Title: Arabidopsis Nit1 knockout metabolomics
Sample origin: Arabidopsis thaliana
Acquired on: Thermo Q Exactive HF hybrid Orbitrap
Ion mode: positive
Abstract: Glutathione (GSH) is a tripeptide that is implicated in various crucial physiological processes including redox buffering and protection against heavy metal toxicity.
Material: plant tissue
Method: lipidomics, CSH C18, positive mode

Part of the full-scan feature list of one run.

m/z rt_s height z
324.2173 246 2.6e6 1
561.4524 246 1.8e6 1
768.5643 246 1.7e6 1
214.0778 246 1.3e6 -
798.5663 246 9.1e5 1
748.5496 246 6.5e5 1
561.4885 246 1.0e6 1
300.1449 246 9.3e5 -
838.5451 246 8.6e5 1
366.2643 246 8.6e5 1
551.4251 246 5.0e5 1
478.3897 246 4.8e5 -
784.5105 247 2.6e6 1
403.7706 247 2.5e6 2
806.5338 247 2.5e6 1
436.3427 247 8.2e5 -
695.4652 247 7.7e5 -
800.5801 247 5.9e5 1
413.2666 247 4.6e5 -
776.5210 247 4.5e6 1
792.5575 247 1.9e6 -
199.1888 247 1.8e6 -
163.1330 247 1.5e6 1
301.1412 247 1.5e6 1
795.5036 247 1.2e6 1
717.4481 247 8.0e5 1
802.5952 247 4.9e5 -
724.4921 248 2.0e6 1
750.5053 248 1.4e6 1
194.1543 248 1.8e6 -
214.0804 248 1.4e6 -
219.0478 248 7.2e5 -
776.2329 249 3.3e6 1
716.5244 249 9.6e5 -
968.6318 249 7.6e5 1
182.1276 249 5.5e5 -
893.5894 249 9.9e5 1
806.5571 249 9.2e5 1
216.0952 249 8.4e5 -
521.4571 249 6.0e5 -
188.8875 249 5.6e5 -
767.4851 250 4.5e6 -
141.0006 250 3.6e6 -
932.6229 250 3.6e6 1
790.5547 250 2.9e6 1
904.5991 250 2.0e6 1
188.6313 250 1.8e6 2
188.6367 250 1.2e6 -
698.4758 250 1.2e6 1
188.8821 250 8.8e5 -
812.5790 250 6.8e5 1
214.1056 250 4.7e5 -
143.3728 250 4.6e5 -
190.6342 250 5.6e5 -
832.6085 250 4.9e5 -
686.4758 251 3.4e6 1
768.4876 251 2.1e6 -
433.3312 251 1.0e6 1
190.6287 251 8.9e5 -
670.4701 251 7.9e5 -
143.3693 251 7.5e5 -
836.5821 251 6.2e5 -
447.3475 251 5.9e5 -
435.3599 251 6.1e5 -
810.5386 252 1.0e6 -
772.5470 252 8.8e5 1
836.6254 252 8.8e5 -
741.5297 252 6.7e5 -
192.8722 252 4.7e5 -
191.8839 252 4.8e6 -
793.5591 252 4.0e6 -
191.8895 252 3.3e6 -
788.5450 252 2.8e6 1
599.5045 252 2.3e6 1
787.4766 252 1.5e6 -
604.4932 252 1.3e6 -
146.8640 252 1.3e6 -
808.5520 252 1.1e6 -
731.5114 252 1.0e6 -
837.6259 252 9.5e5 -
146.8676 252 8.8e5 -
597.4884 252 8.5e5 -
233.1899 252 8.5e5 -
340.3577 252 6.8e5 -
337.2739 252 4.6e6 1
307.2271 252 2.8e6 -
547.4720 253 1.7e6 -
124.9999 254 1.9e6 -
195.8876 254 5.1e5 -
257.2112 254 3.8e6 -
439.3786 254 2.3e6 -
774.6114 254 1.5e6 -
184.0735 255 4.0e6 -
780.1762 255 2.1e6 1
457.3889 255 7.6e5 -
686.4767 255 4.3e6 1
781.9590 255 1.9e6 -
617.5026 255 1.7e6 -
792.4237 255 1.6e6 -
239.1535 255 1.5e6 -
961.5873 256 2.7e6 1
215.0878 256 7.1e5 -
239.4047 256 9.2e5 -
429.3730 256 2.5e6 -
451.3576 257 3.3e6 1
819.5712 257 3.2e6 -
739.5108 257 1.8e6 -
862.6402 257 1.7e6 -
503.3735 257 1.5e6 -
792.9572 257 1.4e6 -
822.6001 257 1.4e6 -
333.2426 257 3.1e6 -
757.5230 257 2.4e6 -
261.2215 257 1.3e6 -
925.5290 257 1.3e6 -
818.5824 257 8.9e5 -
353.2688 257 7.9e5 -
517.3896 257 7.3e5 -
153.3677 258 3.5e6 -
337.2741 258 2.9e6 -
153.3717 258 2.4e6 -
630.5087 258 2.3e6 -
863.6458 258 1.7e6 -
497.3110 258 1.6e6 -
153.6187 258 1.3e6 -
153.6223 258 8.9e5 -
543.4057 258 7.5e5 -
304.2102 258 2.6e6 -
489.3570 258 1.5e6 -
798.7332 258 1.8e6 -
417.3155 259 1.7e6 -
767.4844 259 2.1e6 -
143.3693 259 1.7e6 -
190.8795 259 8.3e5 -
185.6315 259 6.2e5 -
465.2617 259 4.8e5 -
190.8846 259 4.7e5 -
190.6286 260 1.9e6 -
190.6340 260 1.3e6 -
143.3728 260 1.3e6 -
304.2134 260 8.7e5 -
143.6203 260 7.2e5 -
311.2585 260 4.6e5 -
215.0882 260 8.6e5 -
790.5618 261 3.6e6 1
767.5473 261 3.9e6 -
556.4581 261 2.9e6 1
392.2880 261 1.8e6 -
143.8731 261 1.7e6 -
918.6146 261 1.4e6 -
213.1363 261 1.3e6 -
143.8766 261 1.2e6 -
857.5170 261 1.1e6 -
569.4358 261 1.0e6 -
213.1424 261 8.9e5 -
447.3474 261 8.8e5 -
416.3887 261 7.0e5 -
201.6392 261 6.6e5 -
213.3873 261 6.5e5 -
208.8799 261 6.4e5 -
144.1242 261 5.9e5 -
593.5147 261 5.6e5 -
579.2934 261 5.5e5 -
601.4251 261 5.2e5 -
597.4880 262 2.3e6 1
184.6235 262 4.0e6 -
184.6288 262 2.6e6 2
184.8743 262 1.8e6 -
774.5648 262 1.4e6 1
184.8795 262 1.1e6 -
641.5145 263 4.4e6 1
752.5226 263 4.3e6 1
716.5686 263 4.9e6 1
760.4881 263 1.9e6 1
549.4885 263 1.4e6 1
944.6316 263 1.2e6 -
926.5357 263 7.4e5 1
427.3790 263 5.0e5 -
820.5569 263 4.8e5 -
554.5145 263 4.6e5 -
341.3055 264 1.5e6 1
702.5511 264 4.8e5 -
478.3900 264 4.5e5 -
411.7862 264 2.8e6 2
930.6161 264 1.5e6 1
438.5039 264 1.1e6 1
182.6315 264 8.5e5 -
702.5044 264 8.3e5 -
182.6366 264 5.8e5 -
878.5764 264 1.9e6 1
935.5719 264 1.8e6 1
785.5186 264 1.7e6 1
601.5199 264 1.6e6 -
771.5035 264 8.9e5 -
949.5871 264 8.4e5 1
906.6173 264 7.7e5 1
601.4837 264 5.6e5 -
209.0810 264 4.7e5 -
214.0740 265 5.5e5 -
214.1021 265 1.2e6 -
217.0889 265 8.6e5 -
905.5803 266 1.2e6 1
214.0998 266 1.1e6 -
911.5727 266 8.7e5 -
861.5497 266 7.4e5 1
425.8012 266 6.1e5 -
728.5246 266 6.0e5 1
188.0550 266 4.5e5 -
808.5499 266 4.6e6 1
782.4972 266 1.7e6 1
366.2643 266 8.1e5 -
436.3426 266 7.3e5 1
602.5226 266 6.0e5 -
693.4479 266 5.7e5 1
324.2173 267 2.7e6 1
216.0950 267 9.1e5 1
236.0742 267 7.9e5 -
160.0230 267 5.2e5 -
187.0577 267 5.0e5 -
759.5036 267 4.7e5 -
301.1411 268 1.3e6 1
214.0778 268 1.2e6 -
563.4681 268 8.6e5 1
770.5796 268 8.3e5 1
159.0305 268 7.0e5 -
719.4641 268 6.8e5 1
205.0862 268 4.9e6 1
762.5540 268 2.9e6 1
236.1678 268 1.5e6 1
300.1449 268 9.1e5 -
697.4815 268 6.1e5 1
923.5997 268 5.7e5 1
767.5078 268 5.5e5 1
862.5722 268 4.0e6 1
778.5369 268 3.1e6 1
160.0759 268 5.8e5 -
163.1330 269 1.6e6 -
531.4085 269 1.2e6 1
395.3315 269 1.0e6 1
561.4883 269 1.0e6 1
750.5301 269 8.3e5 -
872.6024 269 4.4e6 1
726.5079 269 3.9e6 1
714.5514 269 9.8e5 1
788.5465 269 6.2e5 -
350.2546 269 6.1e5 -
219.0478 270 6.0e5 -
630.5096 270 6.0e5 1
214.1055 270 4.7e5 -
141.0006 270 3.6e6 1
232.1198 270 1.3e6 -
281.1653 270 5.7e5 -
769.5005 271 4.8e6 1
881.5232 271 1.2e6 1
906.6172 271 1.1e6 1
970.6483 271 1.0e6 1
143.8732 271 9.2e5 -
447.3474 271 8.5e5 1
156.1133 271 7.5e5 -
834.6226 271 6.4e5 1
200.0740 271 6.2e5 -
903.4901 271 6.1e5 1
406.7942 271 5.5e5 -
397.3470 271 3.3e6 1
786.5038 271 2.1e6 1
424.7940 271 1.5e6 2
591.4989 271 1.3e6 -
191.1325 271 1.0e6 -
716.5164 271 8.9e5 -
159.0111 271 7.1e5 -
191.1380 271 6.4e5 -
791.5554 271 6.0e5 -
143.8768 271 5.5e5 -
816.6501 271 4.6e5 -
812.5810 271 1.2e6 1
734.5799 271 8.1e5 1
429.3733 271 7.9e5 -
700.4931 272 2.8e6 1
784.5555 272 2.5e6 1
599.5043 272 9.8e5 1
806.5777 272 8.9e5 -
434.3628 272 6.6e5 -
601.5194 272 4.9e6 1
796.5962 272 4.0e6 1
878.5773 272 3.8e6 1
417.3367 272 2.9e6 1
861.5508 272 1.5e6 1
909.5001 272 1.0e6 1
242.1209 272 5.9e5 -
445.3679 272 5.8e5 -
258.0979 272 4.5e5 -
718.5393 273 2.0e6 1
774.5637 273 9.6e5 -
307.2273 273 4.5e5 -
309.2426 273 2.8e6 1
563.4676 273 2.1e6 1
385.3466 273 9.6e5 -
404.2725 273 6.9e5 -
810.5722 273 5.5e5 -
337.2738 273 4.4e6 1
571.4720 273 4.2e6 1
192.1370 273 2.2e6 -
192.1425 273 1.3e6 -
192.3879 273 1.2e6 -
192.3932 273 6.4e5 -
756.1896 274 2.3e6 -
756.9428 274 1.9e6 -
189.6419 274 1.8e6 -
751.5351 274 1.6e6 -
757.1826 274 8.9e5 -
750.8887 274 8.1e5 -
304.2079 275 2.1e6 -
124.9999 275 8.9e5 -
184.0736 276 4.6e6 -
313.2739 276 4.6e6 -
233.1537 276 2.0e6 -
233.4107 276 6.9e5 -
573.4882 276 3.5e6 1
233.4049 276 9.4e5 -
786.5303 277 2.8e6 -
782.1812 277 2.0e6 -
233.1606 277 1.2e6 -
314.2773 277 1.6e6 -
809.8487 277 1.3e6 -
804.5531 278 4.2e6 1
937.5862 278 2.7e6 1
787.5309 278 1.6e6 -
589.5193 278 1.2e6 -
750.5643 278 1.4e6 -
232.1198 278 1.2e6 -
891.5632 278 1.1e6 -
413.8017 279 1.4e6 2
570.5099 279 3.6e6 1
826.5957 279 2.4e6 1
806.5319 279 2.0e6 1
963.6037 279 1.4e6 1
599.5023 279 1.1e6 -
198.6408 279 5.0e6 -
597.4879 279 4.5e6 1
198.6468 279 3.2e6 -
198.8916 279 2.5e6 -
777.5523 279 2.0e6 1
198.8975 279 1.7e6 -
339.2900 279 1.0e6 -
336.2614 280 1.4e6 -
153.8719 280 6.0e5 -
821.5887 281 1.9e6 -
743.4852 281 1.2e6 -
137.3694 281 1.0e6 -
137.3726 281 6.8e5 -
281.1651 281 6.7e5 -
184.6291 281 6.0e5 -
864.6567 281 5.3e5 -
186.1351 281 1.1e6 -
324.2172 281 1.5e6 -
790.5596 281 9.2e5 -
566.4787 281 7.3e5 -
186.1403 281 7.2e5 -
179.1386 281 6.9e5 -
186.3862 281 5.4e5 -
179.1433 281 5.0e5 -
194.1542 282 1.8e6 -
601.5193 282 1.1e6 -
300.1449 282 7.9e5 -
236.0742 282 7.6e5 -
815.5072 282 6.9e5 -
698.5000 282 4.9e6 1
217.0889 282 8.3e5 -
737.4926 282 7.0e5 -
874.6414 283 5.9e5 1
681.4731 283 5.7e5 -
573.4873 284 4.3e6 1
178.6286 284 4.0e6 -
178.8743 284 2.6e6 -
178.8793 284 1.6e6 -
736.4907 284 1.4e6 -
864.6191 284 1.2e6 1
202.1428 284 1.0e6 -
769.5001 284 9.5e5 1
143.8733 284 7.9e5 -
714.8558 284 6.4e5 -
801.6121 284 5.8e5 -
202.1484 284 5.6e5 -
944.6466 284 5.5e5 -
179.1253 284 5.5e5 -
202.3938 284 5.3e5 -
191.1326 284 8.4e5 -
191.1377 284 4.8e5 -
599.5030 284 2.8e6 -
986.6693 284 1.5e6 1
643.5283 284 7.1e5 -
798.5650 284 6.0e5 -
185.1274 285 5.1e6 2
185.1327 285 3.4e6 -
185.3781 285 2.4e6 -
827.6285 285 4.6e5 -
985.6666 286 4.4e6 -
569.4358 286 4.0e6 1
854.5758 286 3.8e6 1
754.5388 286 3.1e6 1
